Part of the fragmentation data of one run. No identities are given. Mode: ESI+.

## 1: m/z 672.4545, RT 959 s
m/e,intensity
111.0812,0.05
137.0583,0.06
145.0990,0.04
165.0910,0.05
187.1469,0.06
231.1427,0.05
335.1805,0.16
336.1835,0.20
391.2055,0.08
672.4493,1.00

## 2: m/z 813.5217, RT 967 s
m/e,intensity
135.0806,0.66
255.1729,0.74
283.1521,1.00
287.2038,0.47
293.2138,0.49
313.2716,0.55
317.2112,0.64
465.3282,0.74
519.2891,0.50
519.3407,0.70

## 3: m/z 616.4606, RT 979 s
m/e,intensity
107.0848,0.35
121.0997,1.00
128.0588,0.31
135.1181,0.33
137.0945,0.31
165.0900,0.30
224.0969,0.54
335.2173,0.38
336.2182,0.30
616.4567,0.52

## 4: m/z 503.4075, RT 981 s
m/e,intensity
107.0848,0.43
113.0580,0.36
119.0839,1.00
123.0406,0.78
123.1164,0.41
155.0833,0.71
163.0750,0.62
187.1488,0.46
203.0998,0.47
401.3771,0.30

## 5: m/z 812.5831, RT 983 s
m/e,intensity
109.1026,0.36
125.0950,0.20
133.0965,0.23
150.1334,0.22
184.0717,0.29
242.1139,0.24
276.0621,0.25
313.2728,1.00
536.2812,0.26
613.4579,0.25

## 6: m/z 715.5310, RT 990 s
m/e,intensity
109.0976,0.16
113.0580,0.15
119.0839,0.21
145.0974,0.16
153.0887,0.22
239.1761,0.18
321.2405,0.16
443.3574,0.15
602.4452,0.26
715.5267,1.00

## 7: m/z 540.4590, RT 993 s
m/e,intensity
107.0848,0.56
115.0756,0.20
119.0828,0.27
125.0961,0.38
138.0914,0.39
144.0955,0.23
147.1158,0.35
156.1015,1.00
159.1184,0.27
188.1134,0.39

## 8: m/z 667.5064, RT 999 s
m/e,intensity
107.0848,0.44
203.1095,0.54
245.1248,0.26
255.1080,0.38
273.1235,0.31
283.1065,0.36
311.1032,0.52
313.1179,0.28
329.1136,0.88
357.1078,1.00

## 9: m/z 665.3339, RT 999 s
m/e,intensity
135.1142,0.11
158.0875,0.10
198.1496,0.12
215.0710,0.09
259.2045,0.11
265.0873,0.08
559.2689,1.00
577.2728,0.10
587.2598,0.18
619.2859,0.23

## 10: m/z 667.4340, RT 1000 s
m/e,intensity
109.1012,0.36
121.1002,0.30
131.0825,0.30
135.1155,0.25
137.0945,0.26
144.0789,0.26
329.1117,1.00
357.1062,0.58
649.4371,0.31
667.4382,0.24

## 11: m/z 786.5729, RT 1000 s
m/e,intensity
111.1181,0.28
137.0948,0.58
149.1335,0.79
173.1283,0.59
184.0722,1.00
201.1638,0.55
259.2037,0.77
333.2394,0.57
481.3547,0.28
786.5761,0.37

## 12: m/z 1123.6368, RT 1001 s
m/e,intensity
123.0792,0.23
143.0847,0.12
147.0421,0.36
169.0850,0.04
280.2343,0.06
503.3018,0.15
743.5028,0.11
843.4056,0.03
1068.5988,0.04
1123.6339,1.00

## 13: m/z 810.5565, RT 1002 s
m/e,intensity
111.0782,0.29
119.0840,0.33
121.1032,0.32
125.0940,0.64
143.0687,0.55
167.1049,0.63
181.1200,0.71
199.1329,1.00
274.1413,0.38
337.2712,0.30

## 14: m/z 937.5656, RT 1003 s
m/e,intensity
264.2040,0.25
269.0988,0.20
401.3063,0.19
565.2440,0.27
583.2115,0.22
583.2532,0.25
593.2312,0.18
625.2633,1.00
827.5675,0.24
937.5710,0.45

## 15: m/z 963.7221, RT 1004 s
m/e,intensity
169.0984,0.07
179.1014,0.04
375.2788,0.08
455.3507,0.06
474.2890,0.05
485.3589,1.00
501.3530,0.28
503.2376,0.05
611.3190,0.06
625.2535,0.06

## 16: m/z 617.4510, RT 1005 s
m/e,intensity
125.0960,0.10
133.1004,0.08
159.1172,0.15
160.0883,0.08
177.0538,1.00
179.1056,0.09
181.1238,0.07
217.1188,0.07
349.1450,0.09
361.2310,0.13

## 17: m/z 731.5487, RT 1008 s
m/e,intensity
109.1004,0.14
244.2280,0.20
245.2283,0.11
292.2979,0.36
293.3012,0.35
310.3108,0.17
311.3128,0.36
519.4982,0.13
536.4990,0.13
537.5051,1.00

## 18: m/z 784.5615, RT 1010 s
m/e,intensity
107.0842,0.56
109.0640,0.57
109.1011,0.69
122.0692,0.85
133.1045,0.46
239.2336,1.00
261.2198,0.46
276.2307,0.86
313.2720,0.98
587.4604,0.47

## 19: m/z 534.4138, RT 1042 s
m/e,intensity
165.0923,0.28
173.1323,0.22
187.1094,0.11
189.0889,0.14
191.0695,1.00
192.0694,0.08
215.1062,0.07
229.1237,0.17
250.2500,0.40
506.2590,0.16

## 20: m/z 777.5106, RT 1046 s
m/e,intensity
145.0984,0.22
151.1117,0.27
152.0712,0.30
293.1543,0.15
475.3813,0.19
480.2556,0.17
497.3222,0.17
741.5056,0.14
759.5058,0.29
777.5101,1.00

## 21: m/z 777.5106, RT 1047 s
m/e,intensity
142.0858,0.28
185.1144,0.24
189.0866,0.07
199.0258,0.21
255.1407,0.11
273.1808,0.09
283.1691,0.09
731.4202,0.03
759.4906,0.12
777.5083,1.00

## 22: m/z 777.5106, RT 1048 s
m/e,intensity
109.0978,0.30
151.1093,0.19
175.1120,0.15
229.1927,0.14
279.1563,0.21
331.1282,0.20
341.2063,0.11
745.4919,0.13
759.5001,0.26
777.5120,1.00

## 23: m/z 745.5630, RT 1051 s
m/e,intensity
111.0771,0.73
147.0403,0.63
151.0328,0.53
206.1257,0.68
251.2327,0.80
281.1951,0.68
306.3095,0.58
325.3285,0.63
519.3730,0.87
551.5273,1.00

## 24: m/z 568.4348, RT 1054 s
m/e,intensity
107.0848,0.13
122.0600,0.17
135.0821,0.06
152.1139,0.12
161.1301,0.07
165.0904,1.00
177.0895,0.22
183.1394,0.07
205.1195,0.13
240.0735,0.17

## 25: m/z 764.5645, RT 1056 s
m/e,intensity
125.0960,0.27
135.1145,0.29
147.0403,0.26
147.1154,0.83
185.0565,0.40
195.1722,0.29
217.1901,0.28
318.1808,1.00
319.1800,0.42
397.3825,0.31

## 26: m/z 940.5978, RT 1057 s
m/e,intensity
113.0949,0.32
127.1074,0.17
133.1005,0.18
166.0954,0.12
278.1799,0.26
283.1435,0.35
346.2108,0.12
661.2608,0.19
884.5993,0.18
940.6029,1.00

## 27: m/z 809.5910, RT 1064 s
m/e,intensity
125.0587,0.34
187.1141,0.16
187.1472,0.22
199.1452,0.25
229.1607,0.15
263.2332,0.23
277.1776,0.21
367.1492,0.37
411.2655,0.09
809.5906,1.00

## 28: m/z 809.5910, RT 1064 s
m/e,intensity
155.1057,0.12
165.0900,0.22
184.0717,0.18
199.1430,0.06
217.1239,0.07
498.2941,0.10
507.3253,0.09
669.5269,0.02
809.5861,1.00

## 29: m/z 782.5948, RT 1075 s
m/e,intensity
121.1044,0.26
125.0960,0.28
145.1024,0.21
159.0823,0.29
163.1501,0.22
184.0718,0.50
256.1745,0.20
260.2354,1.00
325.2724,0.52
523.4625,0.36

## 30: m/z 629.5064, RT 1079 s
m/e,intensity
135.1142,0.14
157.1029,0.16
179.1424,0.25
231.2062,0.12
313.2704,0.21
317.2057,1.00
351.2155,0.17
373.2339,0.33
593.5689,0.14
629.5138,0.11

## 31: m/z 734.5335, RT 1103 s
m/e,intensity
165.0906,1.00
171.1184,0.18
175.0701,0.07
205.1222,0.04
256.1082,0.31
308.1576,0.10
336.1357,0.18
474.3819,0.06
647.5178,0.19
675.5164,0.04

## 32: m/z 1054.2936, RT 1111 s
m/e,intensity
207.0302,0.09
221.0849,0.51
266.9989,0.14
281.0512,0.49
295.1053,0.15
341.0200,0.38
355.0691,1.00
400.9821,0.11
415.0388,0.10
577.1194,0.17

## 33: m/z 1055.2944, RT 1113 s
m/e,intensity
207.0313,0.44
221.0830,0.65
266.9989,0.25
281.0477,1.00
282.0506,0.44
341.0159,0.53
342.0165,0.53
355.0736,0.79
356.0651,0.32
645.4521,0.24

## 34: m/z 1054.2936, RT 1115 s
m/e,intensity
207.0302,0.36
221.0800,0.49
281.0473,0.29
295.0992,0.27
341.0148,0.36
355.0674,1.00
369.1187,0.17
429.0870,0.29
740.6925,0.27
773.4783,0.19

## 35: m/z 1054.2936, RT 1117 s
m/e,intensity
152.0672,0.17
215.1417,0.24
221.0850,0.96
281.0504,0.96
341.0149,0.29
355.0722,1.00
400.9819,0.16
415.0366,0.19
429.0869,0.65
729.3086,0.16

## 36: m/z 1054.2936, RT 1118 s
m/e,intensity
207.0314,0.12
221.0845,0.67
266.9983,0.13
281.0519,0.40
295.1042,0.21
317.2480,0.14
341.0151,0.22
355.0678,1.00
415.0390,0.13
429.0876,0.28

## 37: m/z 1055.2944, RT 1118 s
m/e,intensity
147.0651,0.71
166.0598,0.31
207.0352,0.27
221.0849,1.00
281.0502,0.43
341.0166,0.46
355.0712,0.47
371.2602,0.32
416.0319,0.24
995.7328,0.23

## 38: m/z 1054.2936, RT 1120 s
m/e,intensity
115.0740,0.13
147.0654,0.24
207.0321,0.13
221.0883,0.20
281.0486,0.56
326.9642,0.16
337.1125,0.10
341.0152,0.29
355.0682,1.00
429.0870,0.11

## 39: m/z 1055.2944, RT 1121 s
m/e,intensity
147.0654,0.35
148.0669,0.26
221.0844,0.56
281.0499,1.00
282.0508,0.32
341.0155,0.52
342.0114,0.22
355.0721,0.52
356.0654,0.46
429.0810,0.25

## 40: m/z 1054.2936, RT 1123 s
m/e,intensity
135.1142,0.08
147.0644,0.06
207.0304,0.12
221.0847,0.50
265.0141,0.20
281.0499,0.67
341.0148,0.36
355.0688,1.00
489.0689,0.04
969.6906,0.03

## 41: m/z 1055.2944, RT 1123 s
m/e,intensity
147.0655,0.71
148.0649,0.22
207.0313,0.63
221.0835,1.00
267.9929,0.24
281.0507,0.62
295.1049,0.36
355.0679,0.28
356.0652,0.26
416.0369,0.30

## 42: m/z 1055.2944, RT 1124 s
m/e,intensity
127.0767,0.55
135.1144,0.39
207.0302,0.77
222.0779,0.37
281.0527,0.69
342.0219,0.42
355.0701,1.00
429.0882,0.44
503.1081,0.22
697.4724,0.22

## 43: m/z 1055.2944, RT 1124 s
m/e,intensity
147.0625,1.00
208.0313,0.44
221.0830,0.99
248.9895,0.56
281.0519,0.67
282.0566,0.43
355.0679,0.84
415.0415,0.43
429.0870,0.54
852.6465,0.42

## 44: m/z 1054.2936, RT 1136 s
m/e,intensity
147.0649,0.46
157.1006,0.15
207.0354,0.16
221.0848,0.99
243.2130,0.17
281.0493,1.00
295.1053,0.15
341.0154,0.14
355.0690,0.73
429.0870,0.21

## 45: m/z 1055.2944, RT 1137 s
m/e,intensity
148.0648,0.27
207.0308,0.39
221.0847,1.00
281.0473,0.28
282.0508,0.27
355.0687,0.46
356.0704,0.20
415.0331,0.26
429.0911,0.21
956.5109,0.24

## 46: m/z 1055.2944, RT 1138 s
m/e,intensity
221.0795,0.29
268.0039,0.28
281.0477,0.80
282.0529,0.53
296.0979,0.29
341.0173,0.40
355.0680,1.00
356.0712,0.45
429.0840,0.35
941.7106,0.28

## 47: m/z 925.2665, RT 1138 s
m/e,intensity
259.2054,0.20
282.0518,0.35
341.0131,0.16
342.0183,0.19
355.0677,1.00
356.0721,0.34
369.1790,0.25
430.0904,0.31
549.4427,0.17
635.5305,0.14

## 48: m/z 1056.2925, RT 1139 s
m/e,intensity
147.0661,0.40
221.0847,1.00
266.9990,0.32
281.0490,0.80
327.9650,0.32
341.0148,0.34
355.0670,0.36
356.0679,0.40
357.0655,0.47
429.0893,0.44

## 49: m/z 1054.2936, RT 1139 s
m/e,intensity
147.0657,0.48
207.0305,0.33
221.0842,0.34
266.9991,0.36
281.0494,0.60
295.1061,0.17
341.0166,0.64
355.0682,1.00
429.0866,0.50
475.0007,0.10

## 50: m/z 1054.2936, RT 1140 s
m/e,intensity
147.0651,0.34
207.0313,0.24
221.0848,0.84
224.1693,0.13
281.0485,0.63
295.1027,0.23
341.0149,0.63
355.0692,1.00
429.0884,0.45
489.0459,0.19

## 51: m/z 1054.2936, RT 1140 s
m/e,intensity
147.0647,0.46
207.0303,0.25
221.0845,0.51
266.9981,0.29
281.0510,0.92
295.1053,0.15
341.0155,0.54
355.0687,1.00
415.0389,0.34
429.0858,0.14

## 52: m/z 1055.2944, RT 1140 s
m/e,intensity
147.0646,1.00
221.0846,0.57
222.0830,0.15
281.0515,0.79
282.0502,0.72
284.1507,0.17
341.0084,0.20
355.0681,0.94
429.0876,0.36
503.0980,0.17

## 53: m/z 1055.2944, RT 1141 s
m/e,intensity
109.0981,0.25
127.0407,0.24
147.0630,0.32
221.0849,1.00
281.0499,0.68
282.0504,0.34
341.0167,0.38
342.0156,0.38
355.0702,0.45
356.0679,0.39

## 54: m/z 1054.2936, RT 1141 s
m/e,intensity
147.0662,0.39
207.0312,0.62
221.0833,0.69
281.0505,1.00
341.0179,0.21
355.0659,0.56
429.0833,0.37
460.9521,0.14
503.1041,0.29
865.6487,0.13

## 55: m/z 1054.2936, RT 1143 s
m/e,intensity
147.0651,0.85
207.0309,0.43
221.0831,1.00
281.0473,0.89
295.1005,0.19
341.0185,0.49
355.0701,0.99
400.9759,0.17
429.0858,0.47
503.1058,0.22

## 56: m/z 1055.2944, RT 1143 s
m/e,intensity
207.0312,0.38
221.0845,0.71
222.0843,0.22
281.0516,0.69
282.0508,0.21
295.1004,0.20
342.0179,0.30
355.0681,1.00
356.0670,0.71
416.0328,0.24

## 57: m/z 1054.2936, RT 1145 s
m/e,intensity
207.0305,0.25
221.0846,0.27
241.1516,0.13
281.0483,0.31
295.0994,0.28
326.9580,0.16
341.0149,0.31
355.0680,1.00
429.0862,0.33
503.1017,0.36

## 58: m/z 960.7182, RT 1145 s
m/e,intensity
105.0659,0.11
109.1012,0.11
124.0848,0.28
125.0612,0.17
131.0860,0.09
145.1030,0.11
235.1300,0.25
267.1740,0.12
630.4769,0.10
960.7163,1.00

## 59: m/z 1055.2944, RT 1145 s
m/e,intensity
207.0289,0.38
211.1293,0.32
221.0840,1.00
222.0854,0.47
281.0501,0.62
341.0164,0.33
355.0687,0.55
356.0701,0.82
429.0840,0.40
430.0830,0.32

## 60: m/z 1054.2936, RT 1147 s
m/e,intensity
147.0654,0.24
207.0299,0.44
221.0814,0.62
272.0472,0.17
281.0521,1.00
295.1015,0.17
341.0169,0.60
355.0694,0.96
415.0342,0.28
429.0875,0.31

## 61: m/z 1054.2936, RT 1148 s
m/e,intensity
147.0657,0.43
221.0848,0.32
267.0021,0.29
281.0504,0.63
295.1032,0.11
341.0209,0.36
355.0679,1.00
400.9824,0.09
429.0884,0.24
489.0572,0.12

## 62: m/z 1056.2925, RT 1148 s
m/e,intensity
147.0656,0.36
148.0651,0.23
209.0299,0.21
221.0848,0.93
223.0784,0.22
281.0506,0.59
282.0508,0.23
341.0148,0.26
355.0688,1.00
357.0672,0.34

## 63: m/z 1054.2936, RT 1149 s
m/e,intensity
147.0646,0.39
207.0302,0.21
221.0847,0.45
266.9986,0.14
281.0526,0.42
341.0146,0.22
355.0680,1.00
400.9824,0.12
415.0349,0.17
429.0869,0.16

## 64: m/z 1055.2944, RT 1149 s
m/e,intensity
147.0654,0.60
221.0848,1.00
281.0500,0.87
295.1036,0.33
341.0156,0.69
355.0672,0.85
356.0675,0.41
429.0883,0.61
475.0049,0.32
503.1052,0.26

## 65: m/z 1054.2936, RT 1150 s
m/e,intensity
147.0655,0.41
175.1122,0.10
221.0839,0.88
281.0496,0.30
295.0994,0.22
326.9671,0.18
341.0198,0.46
355.0677,1.00
415.0394,0.11
429.0861,0.36

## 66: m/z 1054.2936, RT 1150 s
m/e,intensity
131.0348,0.09
147.0647,0.36
182.0556,0.11
207.0320,0.30
221.0831,0.74
281.0492,0.55
341.0148,0.10
355.0681,1.00
369.1244,0.07
415.0368,0.08

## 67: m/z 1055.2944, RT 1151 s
m/e,intensity
147.0656,0.55
207.0311,0.60
208.0313,0.15
221.0826,0.51
281.0480,1.00
355.0681,0.71
356.0713,0.41
400.9840,0.28
430.0902,0.17
504.1066,0.29

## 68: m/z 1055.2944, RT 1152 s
m/e,intensity
147.0660,1.00
207.0326,0.40
208.0367,0.32
221.0852,0.96
281.0486,0.75
295.0995,0.24
341.0164,0.30
355.0706,0.65
356.0718,0.25
415.0388,0.31

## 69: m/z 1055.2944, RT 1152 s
m/e,intensity
147.0618,0.21
207.0300,0.14
221.0841,1.00
222.0830,0.16
281.0518,0.55
341.0164,0.33
355.0707,0.32
356.0712,0.26
406.2331,0.17
429.0884,0.51

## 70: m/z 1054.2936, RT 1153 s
m/e,intensity
147.0654,0.14
148.0633,0.15
207.0311,0.27
221.0840,0.46
266.9994,0.14
281.0480,0.89
295.1051,0.12
308.2912,0.13
341.0145,0.26
355.0676,1.00

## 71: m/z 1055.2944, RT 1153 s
m/e,intensity
121.0994,0.21
147.0652,1.00
148.0647,0.29
221.0844,0.48
222.0866,0.48
281.0492,0.80
341.0227,0.29
355.0686,0.64
356.0665,0.35
489.0482,0.22

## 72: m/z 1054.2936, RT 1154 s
m/e,intensity
123.1149,0.23
147.0619,0.41
207.0302,0.27
221.0851,1.00
281.0479,0.46
341.0161,0.43
355.0694,0.99
429.0880,0.67
432.2081,0.44
489.0536,0.16

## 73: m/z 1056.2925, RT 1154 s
m/e,intensity
147.0652,0.27
209.0247,0.17
222.0852,0.26
281.0496,1.00
295.0996,0.21
343.0156,0.40
355.0689,0.34
356.0717,0.23
357.0641,0.22
415.0334,0.22

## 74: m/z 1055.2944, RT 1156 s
m/e,intensity
147.0657,0.47
207.0303,0.33
221.0846,0.82
222.0859,0.55
246.1108,0.40
281.0503,0.77
282.0511,0.48
341.0166,0.57
355.0696,1.00
356.0720,0.30

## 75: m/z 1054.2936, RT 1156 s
m/e,intensity
147.0630,0.10
207.0304,0.34
221.0839,1.00
267.2079,0.12
281.0522,0.57
339.2805,0.14
341.0148,0.18
355.0698,0.61
429.0855,0.34
503.0996,0.17

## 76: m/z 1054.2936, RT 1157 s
m/e,intensity
221.0831,0.90
281.0505,0.78
341.0133,0.45
342.2480,0.20
355.0677,1.00
429.0864,0.30
489.0598,0.19
503.0980,0.18
808.6416,0.17
1017.6755,0.17

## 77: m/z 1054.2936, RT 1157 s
m/e,intensity
147.0654,0.38
207.0302,0.16
221.0846,0.50
239.0451,0.10
281.0484,1.00
341.0147,0.26
355.0686,0.63
429.0870,0.15
474.9976,0.13
757.5386,0.09

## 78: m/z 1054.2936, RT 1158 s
m/e,intensity
147.0674,0.20
207.0379,0.13
221.0838,0.70
281.0506,0.47
295.1035,0.30
318.1810,0.19
319.2217,0.13
341.0154,0.34
355.0685,1.00
429.0870,0.16

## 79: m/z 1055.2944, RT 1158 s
m/e,intensity
147.0645,0.71
148.0664,0.34
207.0304,0.38
221.0837,0.90
222.0844,0.39
281.0509,1.00
341.0151,0.49
355.0717,0.82
356.0716,0.30
415.0334,0.50

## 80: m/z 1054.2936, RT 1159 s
m/e,intensity
147.0654,0.28
207.0312,0.18
221.0846,0.53
281.0511,1.00
341.0148,0.20
355.0710,0.91
400.9893,0.21
429.0826,0.29
503.1096,0.35
767.5153,0.24

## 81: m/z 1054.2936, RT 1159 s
m/e,intensity
147.0632,0.37
207.0302,0.32
221.0829,0.96
281.0502,0.72
295.1053,0.26
355.0692,1.00
415.0341,0.37
429.0901,0.39
429.1063,0.30
896.6291,0.16

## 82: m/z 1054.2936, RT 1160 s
m/e,intensity
147.0655,0.28
221.0850,0.52
281.0489,0.72
293.2109,0.09
295.0994,0.06
341.0157,0.35
355.0680,1.00
390.2352,0.11
415.0390,0.06
429.0868,0.16

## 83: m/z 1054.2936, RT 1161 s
m/e,intensity
147.0638,0.59
221.0832,0.97
266.9991,0.55
281.0493,0.63
295.1001,0.35
341.0205,0.50
355.0669,1.00
415.0342,0.26
429.0861,0.79
876.6484,0.17

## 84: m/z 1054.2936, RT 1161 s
m/e,intensity
147.0657,0.75
156.1003,0.15
207.0318,0.34
221.0837,0.86
266.9973,0.20
281.0531,0.24
341.0160,0.49
355.0673,1.00
415.0323,0.25
799.5256,0.14

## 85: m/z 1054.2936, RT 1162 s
m/e,intensity
147.0654,0.87
207.0302,0.49
221.0854,0.46
281.0520,0.89
341.0148,0.20
355.0694,1.00
415.0389,0.25
429.0873,0.23
503.1057,0.56
803.5964,0.12

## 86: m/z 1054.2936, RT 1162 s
m/e,intensity
123.0091,0.11
147.0653,0.49
207.0303,0.25
221.0845,1.00
281.0486,0.48
295.1033,0.30
341.0162,0.49
355.0687,0.67
415.0346,0.13
429.0848,0.26

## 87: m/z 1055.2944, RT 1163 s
m/e,intensity
207.0309,0.62
208.0367,0.35
221.0837,0.66
281.0506,0.47
341.0175,0.65
355.0681,1.00
356.0716,0.33
401.9868,0.19
429.0870,0.27
465.2827,0.18

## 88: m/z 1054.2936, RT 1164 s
m/e,intensity
147.0656,0.36
207.0303,0.64
221.0816,0.97
281.0499,0.36
326.9642,0.17
341.0152,0.21
355.0701,1.00
369.1320,0.18
400.9833,0.29
415.0324,0.29

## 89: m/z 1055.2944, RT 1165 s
m/e,intensity
207.0324,0.43
221.0840,0.67
281.0500,1.00
282.0509,0.23
326.9705,0.16
341.0167,0.28
355.0685,0.77
415.0319,0.23
429.0866,0.46
430.0904,0.18

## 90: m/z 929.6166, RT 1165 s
m/e,intensity
123.0416,0.12
311.1550,0.42
318.1725,0.07
363.1779,0.17
595.4659,0.15
689.4701,0.02
767.5530,0.12
841.5796,0.13
929.6124,1.00

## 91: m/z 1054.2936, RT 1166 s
m/e,intensity
147.0655,0.20
207.0291,0.18
221.0852,0.35
281.0494,1.00
295.1049,0.21
341.0161,0.68
355.0680,0.98
415.0362,0.39
429.0874,0.36
741.5641,0.16

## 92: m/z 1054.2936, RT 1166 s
m/e,intensity
207.0302,0.34
221.0845,0.92
266.9989,0.14
281.0510,0.50
341.0170,0.52
355.0685,1.00
415.0321,0.41
429.0869,0.16
549.0217,0.24
783.5154,0.14

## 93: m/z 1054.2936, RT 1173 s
m/e,intensity
147.0654,0.28
207.0308,0.34
209.0098,0.20
221.0841,1.00
281.0476,0.65
295.1028,0.32
341.0148,0.26
355.0672,0.40
356.0651,0.15
415.0318,0.31

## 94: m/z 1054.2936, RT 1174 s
m/e,intensity
147.0655,0.41
205.0552,0.08
207.0303,0.15
221.0845,1.00
281.0522,0.79
341.0154,0.39
355.0672,0.50
415.0363,0.09
429.0854,0.31
591.4642,0.14

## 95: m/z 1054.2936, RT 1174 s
m/e,intensity
147.0652,0.17
207.0302,0.16
221.0841,0.60
281.0498,1.00
295.1001,0.15
341.0212,0.10
355.0679,0.54
489.0536,0.12
581.3694,0.16
773.5221,0.09

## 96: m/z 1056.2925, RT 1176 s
m/e,intensity
119.0841,0.45
221.0816,0.95
281.0495,0.81
282.0508,0.66
295.1040,0.41
296.0984,0.35
355.0677,1.00
429.0870,0.48
503.1017,0.43
504.1068,0.50

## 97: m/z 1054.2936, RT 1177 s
m/e,intensity
147.0649,0.29
169.1030,0.09
221.0838,0.34
281.0500,0.59
295.1055,0.09
341.0161,0.13
355.0691,1.00
415.0363,0.21
429.0895,0.18
555.5372,0.09

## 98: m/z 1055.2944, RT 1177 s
m/e,intensity
147.0629,0.25
207.0303,0.26
221.0840,0.81
266.9973,0.21
281.0504,1.00
341.0147,0.66
355.0676,0.71
356.0656,0.47
369.1202,0.22
415.0322,0.29

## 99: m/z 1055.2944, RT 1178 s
m/e,intensity
207.0335,0.36
221.0852,0.66
281.0505,1.00
282.0516,0.36
341.0155,0.59
355.0666,0.75
356.0717,0.33
415.0352,0.32
430.0877,0.19
504.1071,0.30

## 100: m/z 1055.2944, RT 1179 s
m/e,intensity
147.0647,0.40
148.0680,0.43
207.0315,0.40
221.0850,0.57
281.0506,0.68
282.0488,0.26
341.0166,0.34
355.0691,1.00
356.0699,0.31
415.0349,0.44

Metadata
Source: Oldenlandia diffusa
Mass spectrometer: 6545 Q-TOF LC/MS
Preparation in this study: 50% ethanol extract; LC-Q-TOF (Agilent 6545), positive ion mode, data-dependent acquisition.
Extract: 50% ethanol
Material: herbal medicine (traditional Chinese medicine) extract
Dataset: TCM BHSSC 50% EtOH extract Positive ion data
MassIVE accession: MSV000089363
